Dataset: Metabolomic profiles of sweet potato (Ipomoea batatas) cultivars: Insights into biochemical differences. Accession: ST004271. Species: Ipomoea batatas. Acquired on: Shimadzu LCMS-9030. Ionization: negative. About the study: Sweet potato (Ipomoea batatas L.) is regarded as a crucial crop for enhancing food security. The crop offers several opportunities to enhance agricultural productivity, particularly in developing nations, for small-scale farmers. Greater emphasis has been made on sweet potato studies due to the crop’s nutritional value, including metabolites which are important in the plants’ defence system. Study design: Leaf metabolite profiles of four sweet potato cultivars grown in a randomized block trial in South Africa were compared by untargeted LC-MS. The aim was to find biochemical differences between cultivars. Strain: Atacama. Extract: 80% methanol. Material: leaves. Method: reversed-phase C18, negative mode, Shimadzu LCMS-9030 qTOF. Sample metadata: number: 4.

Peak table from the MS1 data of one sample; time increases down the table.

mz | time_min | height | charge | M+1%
671.3517 | 6.10 | 1.1e3 | - | -
250.1449 | 6.10 | 3.4e3 | - | -
465.2754 | 6.11 | 2.0e3 | - | -
592.2624 | 6.11 | 1.1e3 | - | -
567.2590 | 6.11 | 1.4e3 | 1 | 38
315.2545 | 6.11 | 1.4e3 | - | -
643.2420 | 6.11 | 1.2e3 | - | -
551.2543 | 6.12 | 2.7e3 | - | -
721.2234 | 6.13 | 3.2e3 | - | -
333.1361 | 6.14 | 1.6e3 | - | -
394.2369 | 6.15 | 1.1e3 | - | -
497.2533 | 6.17 | 2.7e3 | - | -
703.2375 | 6.17 | 1.1e3 | - | -
683.4673 | 6.17 | 1.8e3 | 1 | 54
535.2690 | 6.17 | 1.6e3 | - | -
545.2977 | 6.18 | 2.8e3 | 1 | 31
465.2652 | 6.18 | 1.5e3 | - | -
702.2437 | 6.18 | 1.1e3 | - | -
733.2384 | 6.18 | 3.0e3 | 1 | 57
713.4808 | 6.19 | 1.1e3 | - | -
771.2925 | 6.19 | 1.1e3 | - | -
711.5251 | 6.19 | 1.0e3 | - | -
718.2488 | 6.19 | 1.4e3 | - | -
839.3478 | 6.19 | 1.1e3 | - | -
841.3258 | 6.19 | 3.7e3 | - | -
723.3226 | 6.19 | 2.4e3 | - | -
724.2611 | 6.19 | 1.9e3 | - | -
858.3454 | 6.19 | 1.9e3 | 1 | 38
714.9304 | 6.19 | 1.6e3 | - | -
715.4774 | 6.19 | 1.2e3 | - | -
712.1251 | 6.20 | 2.3e3 | - | -
740.3631 | 6.20 | 1.9e3 | - | -
792.3629 | 6.20 | 1.6e3 | - | -
713.1522 | 6.20 | 1.6e3 | - | -
714.4984 | 6.20 | 1.9e3 | - | -
717.7312 | 6.20 | 1.7e3 | - | -
715.9948 | 6.20 | 1.3e3 | 2 | 107
716.6642 | 6.20 | 1.1e3 | - | -
723.4704 | 6.21 | 3.1e3 | - | -
725.5354 | 6.21 | 1.9e3 | - | -
723.5400 | 6.21 | 1.7e3 | 3 | 174
714.9776 | 6.21 | 1.6e3 | - | -
715.1805 | 6.21 | 1.3e3 | 2 | 73
751.3767 | 6.21 | 1.2e3 | - | -
763.3766 | 6.21 | 1.2e3 | - | -
713.0253 | 6.21 | 1.1e3 | 2 | 85
715.2786 | 6.21 | 1.1e3 | - | -
717.4104 | 6.21 | 1.1e3 | - | -
718.4258 | 6.21 | 1.8e3 | - | -
725.3247 | 6.21 | 1.7e3 | - | -
711.9028 | 6.21 | 1.4e3 | - | -
716.5627 | 6.21 | 1.3e3 | - | -
717.8598 | 6.21 | 1.2e3 | - | -
717.6260 | 6.21 | 1.1e3 | - | -
726.3746 | 6.21 | 1.9e3 | - | -
724.0708 | 6.21 | 1.8e3 | - | -
718.3388 | 6.21 | 1.8e3 | - | -
676.1574 | 6.21 | 1.5e3 | - | -
716.2651 | 6.21 | 1.4e3 | - | -
718.2107 | 6.21 | 1.4e3 | - | -
724.6992 | 6.21 | 1.2e3 | 3 | 147
715.5758 | 6.21 | 1.2e3 | 3 | 127
677.2226 | 6.21 | 1.1e3 | - | -
725.6394 | 6.21 | 1.0e3 | 3 | 107
722.9360 | 6.22 | 3.8e3 | - | -
717.3491 | 6.22 | 1.9e3 | - | -
718.0498 | 6.22 | 1.9e3 | - | -
676.4791 | 6.22 | 1.7e3 | 2 | 74
920.3563 | 6.22 | 1.6e3 | 2 | 104
677.1978 | 6.22 | 1.5e3 | - | -
724.8032 | 6.22 | 1.5e3 | - | -
779.3741 | 6.22 | 1.4e3 | - | -
712.0192 | 6.22 | 1.3e3 | - | -
717.4575 | 6.22 | 1.3e3 | 2 | 136
717.0306 | 6.22 | 1.2e3 | - | -
715.8285 | 6.22 | 1.2e3 | - | -
725.4187 | 6.22 | 1.2e3 | - | -
718.4778 | 6.22 | 1.1e3 | 3 | 91
720.9402 | 6.22 | 1.1e3 | - | -
723.6128 | 6.22 | 3.3e3 | - | -
724.3272 | 6.22 | 3.3e3 | 2 | 46
723.9711 | 6.22 | 2.0e3 | - | -
714.1575 | 6.22 | 1.2e3 | - | -
718.9426 | 6.22 | 1.1e3 | - | -
716.9709 | 6.22 | 1.1e3 | - | -
723.6960 | 6.23 | 3.0e3 | - | -
765.3912 | 6.23 | 3.0e3 | - | -
725.4954 | 6.23 | 2.2e3 | - | -
715.2664 | 6.23 | 2.0e3 | - | -
675.9374 | 6.23 | 2.0e3 | - | -
715.2231 | 6.23 | 1.9e3 | - | -
718.5837 | 6.23 | 1.9e3 | - | -
712.5029 | 6.23 | 1.5e3 | - | -
715.1160 | 6.23 | 1.5e3 | - | -
717.9862 | 6.23 | 1.3e3 | - | -
724.5767 | 6.23 | 1.1e3 | 3 | 185
725.7417 | 6.23 | 1.1e3 | - | -
717.6836 | 6.23 | 1.0e3 | - | -
777.2867 | 6.23 | 2.4e3 | - | -
718.1246 | 6.23 | 2.3e3 | - | -
